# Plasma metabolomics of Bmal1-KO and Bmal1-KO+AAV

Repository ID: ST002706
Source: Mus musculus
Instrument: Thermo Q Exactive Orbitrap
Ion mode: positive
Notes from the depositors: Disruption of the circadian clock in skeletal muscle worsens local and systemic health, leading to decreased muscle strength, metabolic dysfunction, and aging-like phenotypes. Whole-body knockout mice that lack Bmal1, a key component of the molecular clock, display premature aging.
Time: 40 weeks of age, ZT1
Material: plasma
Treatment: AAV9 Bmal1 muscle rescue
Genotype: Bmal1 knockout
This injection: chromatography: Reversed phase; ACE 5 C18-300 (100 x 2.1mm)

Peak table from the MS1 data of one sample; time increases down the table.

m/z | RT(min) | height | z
90.507 | 16.58 | 1.9e5 | -
90.507 | 16.59 | 1.8e5 | -
89.507 | 16.62 | 2.1e5 | -
811.601 | 16.63 | 1.1e6 | -
89.507 | 16.65 | 1.9e5 | -
392.286 | 16.66 | 1.8e5 | -
391.283 | 16.68 | 6.8e5 | -
89.507 | 16.68 | 2.1e5 | -
90.507 | 16.68 | 2.3e5 | -
89.507 | 16.70 | 1.9e5 | -
794.611 | 16.75 | 1.3e5 | -
628.193 | 16.76 | 3.3e5 | 1
812.610 | 16.76 | 6.0e5 | -
772.582 | 16.79 | 1.6e5 | -
90.507 | 16.79 | 1.9e5 | -
408.307 | 16.81 | 3.8e5 | 1
208.169 | 16.81 | 2.3e5 | -
209.153 | 16.81 | 2.2e5 | 1
244.190 | 16.82 | 3.6e5 | 1
826.594 | 16.82 | 1.8e5 | -
198.185 | 16.82 | 1.8e5 | 1
211.169 | 16.82 | 1.3e5 | -
171.149 | 16.83 | 1.5e5 | -
340.347 | 16.83 | 2.7e5 | 1
89.507 | 16.83 | 1.5e5 | -
90.507 | 16.85 | 2.1e5 | -
90.507 | 16.86 | 2.0e5 | -
112.520 | 16.87 | 1.2e5 | -
678.468 | 16.87 | 1.6e5 | 1
123.092 | 16.87 | 1.4e5 | -
89.507 | 16.88 | 1.4e5 | -
789.611 | 16.90 | 1.3e5 | -
165.113 | 16.91 | 1.9e5 | -
89.507 | 16.94 | 1.3e5 | -
762.588 | 16.94 | 2.6e5 | 1
111.522 | 16.94 | 2.6e5 | -
90.507 | 16.95 | 2.0e5 | -
113.017 | 16.95 | 1.9e5 | -
140.068 | 16.96 | 6.0e5 | -
247.166 | 16.96 | 4.0e5 | -
90.507 | 16.96 | 1.8e5 | -
90.507 | 16.98 | 2.0e5 | -
109.522 | 16.98 | 4.3e5 | -
230.139 | 16.98 | 2.0e5 | -
101.071 | 16.99 | 1.0e6 | -
131.533 | 16.99 | 8.4e5 | -
184.985 | 16.99 | 3.8e5 | -
105.042 | 16.99 | 2.6e5 | -
186.980 | 16.99 | 1.5e5 | -
132.531 | 16.99 | 3.2e5 | -
90.507 | 16.99 | 2.1e5 | -
367.332 | 16.99 | 1.2e5 | -
122.547 | 16.99 | 1.2e5 | -
813.682 | 17.00 | 2.3e5 | 1
734.567 | 17.00 | 1.9e5 | 1
88.076 | 17.00 | 1.4e5 | -
226.179 | 17.00 | 9.5e5 | 1
244.190 | 17.00 | 8.7e5 | -
408.307 | 17.00 | 2.1e5 | 1
209.153 | 17.00 | 1.6e5 | 1
198.185 | 17.00 | 1.3e5 | -
208.169 | 17.00 | 1.3e5 | -
110.071 | 17.01 | 8.5e5 | -
87.056 | 17.01 | 4.6e5 | -
97.076 | 17.01 | 4.3e5 | -
103.087 | 17.01 | 3.5e5 | -
89.071 | 17.01 | 1.3e5 | -
122.071 | 17.02 | 4.7e5 | -
138.102 | 17.02 | 2.0e5 | -
74.061 | 17.02 | 1.7e5 | -
95.061 | 17.02 | 4.3e5 | 1
117.066 | 17.02 | 3.6e5 | -
181.108 | 17.02 | 3.4e5 | -
154.097 | 17.02 | 2.8e5 | -
109.064 | 17.02 | 1.2e5 | -
118.050 | 17.02 | 1.2e5 | -
156.076 | 17.02 | 1.1e6 | 1
183.087 | 17.02 | 2.5e5 | -
141.065 | 17.02 | 2.1e5 | -
162.090 | 17.02 | 1.4e5 | -
108.068 | 17.02 | 1.3e5 | -
157.085 | 17.02 | 1.2e5 | -
112.063 | 17.03 | 6.1e5 | -
149.094 | 17.03 | 3.7e5 | 1
98.048 | 17.03 | 3.5e5 | -
165.076 | 17.03 | 3.3e5 | -
176.105 | 17.03 | 2.0e5 | -
74.048 | 17.03 | 1.4e5 | -
152.081 | 17.03 | 1.3e5 | -
141.078 | 17.03 | 1.1e5 | -
115.050 | 17.03 | 7.2e5 | -
96.056 | 17.03 | 5.8e5 | 1
137.082 | 17.03 | 4.0e5 | -
94.053 | 17.03 | 2.9e5 | -
154.060 | 17.03 | 2.6e5 | -
166.097 | 17.03 | 1.9e5 | -
136.086 | 17.03 | 1.1e6 | 1
149.082 | 17.03 | 9.5e5 | 1
125.071 | 17.03 | 8.8e5 | -
138.066 | 17.03 | 7.5e5 | -
